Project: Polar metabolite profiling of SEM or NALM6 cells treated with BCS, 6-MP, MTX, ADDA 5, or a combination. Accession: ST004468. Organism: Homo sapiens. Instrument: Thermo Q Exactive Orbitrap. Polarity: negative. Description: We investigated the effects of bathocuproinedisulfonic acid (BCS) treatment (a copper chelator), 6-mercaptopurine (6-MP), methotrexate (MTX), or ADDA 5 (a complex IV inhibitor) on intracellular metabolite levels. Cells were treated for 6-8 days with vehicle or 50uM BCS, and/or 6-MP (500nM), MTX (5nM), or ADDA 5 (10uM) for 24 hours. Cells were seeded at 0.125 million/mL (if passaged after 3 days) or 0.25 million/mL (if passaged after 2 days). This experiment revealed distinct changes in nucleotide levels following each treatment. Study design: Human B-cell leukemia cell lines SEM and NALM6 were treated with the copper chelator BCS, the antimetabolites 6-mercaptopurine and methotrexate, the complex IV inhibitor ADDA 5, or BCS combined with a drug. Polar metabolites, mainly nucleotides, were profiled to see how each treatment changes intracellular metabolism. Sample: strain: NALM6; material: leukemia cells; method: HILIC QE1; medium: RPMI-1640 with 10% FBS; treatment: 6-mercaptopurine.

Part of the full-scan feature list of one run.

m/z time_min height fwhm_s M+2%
94.981 0.23 9.1e6 10 -
255.233 1.89 4.4e7 6 1
283.265 1.89 3.1e7 6 2
885.551 1.89 9.3e6 6 28
422.997 1.91 4.1e8 6 8
274.003 1.91 3.3e7 9 -
350.976 1.91 2.8e7 6 -
847.001 1.92 2.5e7 8 23
379.007 1.95 5.7e8 6 8
226.018 1.95 2.3e8 5 4
153.997 1.95 1.6e8 8 4
333.014 1.95 5.9e7 5 20
306.986 1.95 5.0e7 5 7
242.013 1.95 4.3e7 5 4
293.176 1.95 2.9e7 5 2
332.006 1.95 1.3e7 6 -
347.035 1.95 1.3e7 5 -
258.008 1.95 1.1e7 9 4
349.009 1.95 1.0e7 6 -
309.171 1.95 1.0e7 3 -
364.986 1.95 8.6e6 6 -
169.992 1.95 8.4e6 16 -
302.061 2.08 6.3e7 5 4
346.051 2.08 5.7e7 6 4
242.177 2.08 3.1e7 4 1
192.049 2.08 1.6e7 6 -
157.124 2.08 1.3e7 8 -
547.965 2.08 1.1e7 5 42
143.108 2.08 8.4e6 6 -
197.987 2.21 4.3e7 119 -
334.051 2.21 9.0e6 3 5
135.057 2.24 3.4e8 6 -
237.052 2.24 2.2e7 6 -
94.981 2.37 9.5e6 5 -
135.057 2.40 1.0e9 6 -
121.041 2.40 1.1e8 8 -
165.067 2.40 1.1e8 6 -
237.052 2.40 8.0e7 4 1
364.062 2.40 7.4e7 4 3
149.036 2.40 6.9e7 8 -
155.986 2.40 5.4e7 6 32
151.051 2.40 4.3e7 8 -
153.997 2.40 3.6e7 8 4
107.062 2.40 3.1e7 6 -
161.036 2.40 2.2e7 5 -
475.112 2.40 2.0e7 5 4
137.036 2.40 1.3e7 6 -
515.982 2.40 1.3e7 5 8
199.976 2.40 1.2e7 6 -
133.041 2.40 1.2e7 6 -
150.044 2.40 1.0e7 6 -
277.029 2.40 9.5e6 5 6
109.041 2.40 9.0e6 8 -
236.003 2.40 8.9e6 5 3
141.983 2.40 8.6e6 6 -
135.057 2.54 1.7e8 6 -
381.982 2.54 1.0e8 4 -
364.062 2.54 5.5e7 3 -
121.041 2.54 3.0e7 6 -
165.067 2.54 2.2e7 6 -
149.036 2.54 1.8e7 6 2
107.062 2.54 9.3e6 6 -
151.052 2.54 8.9e6 6 -
381.982 2.64 1.4e8 4 8
182.987 2.64 5.7e7 6 4
364.062 2.64 4.8e7 4 -
121.041 2.64 3.1e7 8 -
413.943 2.64 2.2e7 5 12
339.030 2.64 1.8e7 5 -
170.002 2.64 1.4e7 10 33
178.992 2.64 1.1e7 16 -
163.052 2.64 9.1e6 8 -
397.948 2.66 2.9e7 5 11
458.910 2.80 4.7e7 4 15
366.970 2.80 1.1e7 3 7
122.991 2.80 9.3e6 8 -
123.009 2.80 8.9e6 6 -
197.987 2.88 2.0e8 18 -
426.938 2.88 2.0e8 3 -
428.933 2.88 2.6e7 3 -
228.951 2.88 2.2e7 6 -
292.965 2.88 2.1e7 3 -
94.981 2.88 1.7e7 18 -
338.958 2.88 1.4e7 3 10
274.985 2.88 1.4e7 3 9
257.982 3.02 8.5e8 3 12
394.966 3.02 5.8e8 3 8
426.938 3.02 3.4e8 3 12
365.976 3.02 5.3e7 3 9
229.987 3.02 4.7e7 3 -
350.976 3.02 4.6e7 3 -
292.965 3.02 3.8e7 4 13
228.951 3.02 3.7e7 4 -
458.910 3.02 3.5e7 5 -
338.958 3.02 2.6e7 3 13
274.985 3.02 2.3e7 4 -
381.971 3.02 2.2e7 3 11
308.982 3.02 1.5e7 3 -
273.977 3.02 1.5e7 3 -
303.975 3.02 1.4e7 3 -
229.959 3.02 1.2e7 4 -
382.948 3.02 1.2e7 5 13
289.954 3.02 9.5e6 4 -
123.999 3.02 9.1e6 6 -
378.989 3.02 8.5e6 3 -
260.992 3.10 2.9e7 4 -
641.945 3.12 8.3e6 14 -
257.982 3.12 1.9e9 3 -
394.966 3.12 8.4e8 3 -
306.986 3.12 2.9e8 3 -
138.986 3.12 2.7e8 5 -
426.938 3.12 1.7e8 3 -
365.975 3.12 2.0e7 10 -
274.985 3.12 1.9e7 8 -
458.910 3.12 1.2e7 8 -
257.982 3.20 2.5e9 5 12
394.966 3.20 1.3e9 5 8
306.986 3.20 5.3e8 4 8
153.997 3.20 4.5e8 8 4
426.938 3.20 1.9e8 5 12
229.987 3.20 1.5e8 8 -
350.976 3.20 1.5e8 10 -
169.992 3.20 1.3e8 10 4
152.989 3.20 1.2e8 13 4
122.991 3.20 5.8e7 6 -
273.977 3.20 5.3e7 8 -
275.980 3.20 5.0e7 11 -
303.975 3.20 4.5e7 11 -
245.972 3.20 3.8e7 4 6
233.982 3.20 2.1e7 8 -
231.990 3.20 2.1e7 8 -
276.988 3.20 2.0e7 4 -
338.958 3.20 1.9e7 4 11
261.981 3.20 1.8e7 8 -
245.982 3.20 1.8e7 11 11
410.961 3.20 1.6e7 6 7
381.971 3.20 1.6e7 5 9
242.982 3.20 1.5e7 8 -
227.005 3.20 1.5e7 7 -
193.008 3.20 1.4e7 6 -
231.983 3.20 1.2e7 8 -
213.992 3.20 1.2e7 6 -
154.981 3.20 1.2e7 5 -
216.979 3.20 1.1e7 6 -
123.999 3.20 1.0e7 6 -
106.996 3.20 1.0e7 6 -
196.979 3.23 2.7e7 6 -
169.992 3.26 1.3e8 5 -
232.974 3.26 3.3e7 8 -
257.968 3.26 1.8e7 7 16
230.990 3.26 1.5e7 8 -
257.971 3.26 1.4e7 5 -
352.971 3.26 1.3e7 8 -
228.013 3.26 1.1e7 7 -
319.970 3.26 1.1e7 7 -
260.992 3.34 1.2e8 4 8
257.982 3.36 1.8e9 3 9
394.966 3.36 1.6e9 3 8
306.986 3.36 5.9e8 5 1
153.997 3.36 4.6e8 6 4
138.986 3.36 2.7e8 6 -
426.938 3.36 1.3e8 3 13
229.987 3.36 1.1e8 3 8
169.992 3.36 8.2e7 6 -
122.991 3.36 4.3e7 5 -
276.988 3.36 4.0e7 3 -
138.020 3.36 3.0e7 6 -
168.984 3.36 2.4e7 6 -
260.987 3.36 2.1e7 6 -
410.960 3.36 1.5e7 3 -
107.991 3.36 1.5e7 6 -
338.958 3.36 1.4e7 3 11
381.970 3.36 1.3e7 3 -
365.975 3.36 1.2e7 3 -
242.982 3.36 1.2e7 3 -
123.999 3.36 1.0e7 6 -
106.996 3.36 8.8e6 6 -
260.992 3.39 1.2e8 4 8
350.976 3.41 5.5e7 5 -
394.966 3.49 1.5e9 3 8
426.938 3.49 8.5e7 3 -
308.982 3.49 3.9e7 3 -
641.945 3.49 2.2e7 3 -
625.950 3.49 2.1e7 3 -
245.972 3.49 1.9e7 3 -
257.982 3.50 3.1e9 3 10
306.986 3.50 4.7e8 3 -
229.987 3.50 1.8e8 3 16
350.976 3.50 1.5e8 3 7
275.980 3.50 6.0e7 3 -
273.977 3.50 5.5e7 3 -
303.975 3.50 4.8e7 3 -
232.974 3.50 4.7e7 4 -
233.982 3.50 3.0e7 3 -
261.981 3.50 2.4e7 3 -
227.005 3.50 1.8e7 4 -
260.993 3.50 1.8e7 3 -
244.974 3.50 1.3e7 4 -
228.013 3.50 1.2e7 3 -
129.019 3.50 1.1e7 6 -
230.982 3.50 1.0e7 4 -
625.950 3.54 1.9e7 14 -
641.945 3.54 1.9e7 5 -
260.992 3.55 2.2e8 3 8
292.965 3.55 2.0e7 5 10
138.020 3.58 5.5e7 13 -
245.972 3.58 3.1e7 8 -
394.993 3.58 1.5e7 8 -
428.932 3.58 1.2e7 8 -
394.987 3.58 9.9e6 8 -
338.958 3.58 9.7e6 6 17
153.997 3.60 6.3e8 8 4
138.986 3.60 5.5e8 10 -
197.987 3.60 2.1e8 11 4
169.992 3.60 1.9e8 10 -
110.991 3.60 1.6e8 10 -
152.989 3.60 1.5e8 10 -
122.991 3.60 6.0e7 8 -
168.984 3.60 3.4e7 10 -
260.988 3.60 2.8e7 5 -
199.010 3.60 2.3e7 8 -
154.963 3.60 2.0e7 8 -
217.987 3.60 2.0e7 10 -
213.982 3.60 1.8e7 6 -
107.992 3.60 1.7e7 8 -
193.008 3.60 1.5e7 8 -
216.979 3.60 1.5e7 8 -
213.992 3.60 1.5e7 8 -
182.010 3.60 1.4e7 8 -
123.999 3.60 1.1e7 10 -
106.996 3.60 1.1e7 8 -
228.951 3.60 1.1e7 8 -
257.964 3.60 9.0e6 6 -
181.992 3.60 8.8e6 6 -
123.009 3.60 8.6e6 8 -
201.992 3.60 8.4e6 8 -
394.966 3.63 2.4e9 5 8
426.938 3.63 9.6e7 5 -
275.980 3.63 7.1e7 5 -
276.988 3.63 4.5e7 6 -
257.971 3.63 1.7e7 6 -
244.974 3.63 1.3e7 5 -
301.012 3.63 1.1e7 5 12
230.982 3.63 1.1e7 6 -
260.992 3.66 1.9e8 3 8
257.982 3.68 3.9e9 3 10
394.966 3.68 1.9e9 3 8
306.986 3.68 6.1e8 3 8
229.987 3.68 2.3e8 3 15
350.976 3.68 2.1e8 8 10
275.980 3.68 8.3e7 4 -
273.977 3.68 7.8e7 4 7
303.975 3.68 6.8e7 6 8
426.938 3.68 5.7e7 3 14
232.974 3.68 5.4e7 4 -
233.982 3.68 3.2e7 4 12
261.981 3.68 2.5e7 4 -
227.005 3.68 2.4e7 4 -
245.982 3.68 2.4e7 4 12
242.982 3.68 2.2e7 4 -
228.013 3.68 1.8e7 4 -
244.974 3.68 1.3e7 4 -
230.982 3.68 1.2e7 4 -
260.991 3.76 2.3e8 3 8
275.980 3.82 7.1e7 3 -
260.981 3.82 3.4e7 3 -
140.982 3.82 2.0e7 6 -
257.971 3.82 1.5e7 4 -
184.961 3.82 1.2e7 8 -
230.982 3.82 1.1e7 3 -
257.964 3.82 1.0e7 4 -
274.980 3.82 9.3e6 3 -
199.983 3.82 9.0e6 10 -
260.992 3.84 2.2e8 3 8
152.989 3.84 1.4e8 8 4
138.020 3.84 5.1e7 10 -
257.982 3.87 4.1e9 3 11
394.966 3.87 2.7e9 3 8
306.986 3.87 9.1e8 3 8
153.997 3.87 6.5e8 8 4
138.986 3.87 5.6e8 10 -
229.987 3.87 2.5e8 3 14
350.976 3.87 2.5e8 3 8
169.992 3.87 1.9e8 10 4
110.991 3.87 1.6e8 10 5
275.980 3.87 8.1e7 3 -
273.977 3.87 7.9e7 3 8
303.975 3.87 6.9e7 3 7
122.991 3.87 6.2e7 10 15
232.974 3.87 5.7e7 3 -
276.988 3.87 4.8e7 3 -
426.938 3.87 4.4e7 3 12
205.987 3.87 4.4e7 8 8
233.982 3.87 3.8e7 3 9
200.018 3.87 3.5e7 8 -
168.984 3.87 3.2e7 10 -
245.972 3.87 3.1e7 3 7
261.980 3.87 2.9e7 3 -
245.982 3.87 2.8e7 3 8
242.982 3.87 2.5e7 3 -
217.987 3.87 2.3e7 8 -
227.005 3.87 2.3e7 3 -
199.010 3.87 2.2e7 8 -
258.979 3.87 2.0e7 6 -
213.992 3.87 1.9e7 8 -
193.008 3.87 1.8e7 8 -
228.013 3.87 1.8e7 3 -
216.979 3.87 1.5e7 8 -
107.991 3.87 1.5e7 8 -
106.996 3.87 1.4e7 8 -
123.999 3.87 1.4e7 8 -
244.974 3.87 1.4e7 3 -
641.945 3.87 1.2e7 3 18
625.950 3.87 1.2e7 3 -
204.979 3.87 1.1e7 8 -
172.023 3.87 1.1e7 8 -
230.982 3.87 1.1e7 3 -
154.963 3.87 1.1e7 8 -
301.011 3.87 1.1e7 3 -
201.992 3.87 1.0e7 6 -
201.002 3.87 9.6e6 8 -
203.995 3.87 9.4e6 8 -
162.002 3.87 8.3e6 6 -
257.982 3.98 3.3e9 3 11
394.966 3.98 2.3e9 5 8
306.986 3.98 7.8e8 5 8
153.997 3.98 5.7e8 6 -
138.986 3.98 4.8e8 10 -
229.987 3.98 2.1e8 3 -
350.976 3.98 1.4e8 4 8
110.991 3.98 1.3e8 14 -
275.980 3.98 7.0e7 4 -
303.975 3.98 6.4e7 4 -
232.974 3.98 4.9e7 4 -
122.991 3.98 4.6e7 14 -
276.988 3.98 4.6e7 6 -
233.982 3.98 3.0e7 4 -
168.984 3.98 2.4e7 13 -
426.938 3.98 2.4e7 6 -
245.982 3.98 2.4e7 5 11
227.005 3.98 2.1e7 4 -
242.982 3.98 2.0e7 4 -
245.972 3.98 1.5e7 4 -
228.013 3.98 1.4e7 4 -
244.974 3.98 1.0e7 4 -
260.992 4.03 3.1e8 4 8
138.020 4.03 6.8e7 8 -
257.982 4.06 3.1e9 3 10
394.966 4.06 1.8e9 3 8
306.986 4.06 5.1e8 4 -
229.987 4.06 1.9e8 3 -
350.976 4.06 1.8e8 5 7
169.992 4.06 1.5e8 11 -
152.989 4.06 1.1e8 10 -
275.980 4.06 6.5e7 5 -
273.977 4.06 6.2e7 5 8
303.975 4.06 6.0e7 5 7
205.987 4.06 3.4e7 8 -
231.990 4.06 2.9e7 7 -
139.989 4.06 2.4e7 6 -
200.018 4.06 2.4e7 8 -
261.981 4.06 2.0e7 6 -
231.983 4.06 1.8e7 4 -
140.982 4.06 1.6e7 8 -
107.991 4.06 9.9e6 6 -
230.982 4.06 9.5e6 7 -
426.938 4.06 8.4e6 5 -
641.945 4.10 1.4e7 6 -
138.986 4.11 2.1e8 5 -
790.939 4.13 1.4e8 8 -
350.976 4.13 1.2e8 2 -
245.972 4.18 1.0e7 10 -
350.976 4.21 7.9e7 3 -
260.992 4.21 2.1e7 2 -
394.966 4.23 1.6e9 3 8
306.986 4.23 4.2e8 3 8
276.988 4.23 2.1e7 3 -
110.991 4.32 8.1e7 6 -
260.992 4.32 3.3e7 2 -
394.965 4.34 1.4e9 2 8
257.982 4.34 1.2e9 2 -
259.985 4.34 1.6e8 4 -
259.978 4.34 1.1e8 6 -
350.976 4.34 4.0e7 2 -
138.986 4.37 2.6e8 8 4
260.991 4.37 2.3e8 2 8
138.020 4.37 3.6e7 18 -
257.982 4.39 1.5e9 8 -
394.966 4.40 1.7e9 8 -
306.986 4.40 5.5e8 4 8
153.997 4.40 4.8e8 6 5
259.985 4.40 2.0e8 8 -
396.961 4.40 1.4e8 8 -
276.988 4.40 4.6e7 3 9
122.991 4.40 2.7e7 10 -
396.971 4.40 2.3e7 8 -
790.939 4.43 2.3e8 5 -
351.979 4.45 1.5e7 8 7
110.991 4.45 8.4e7 10 -
350.976 4.48 1.0e8 5 -
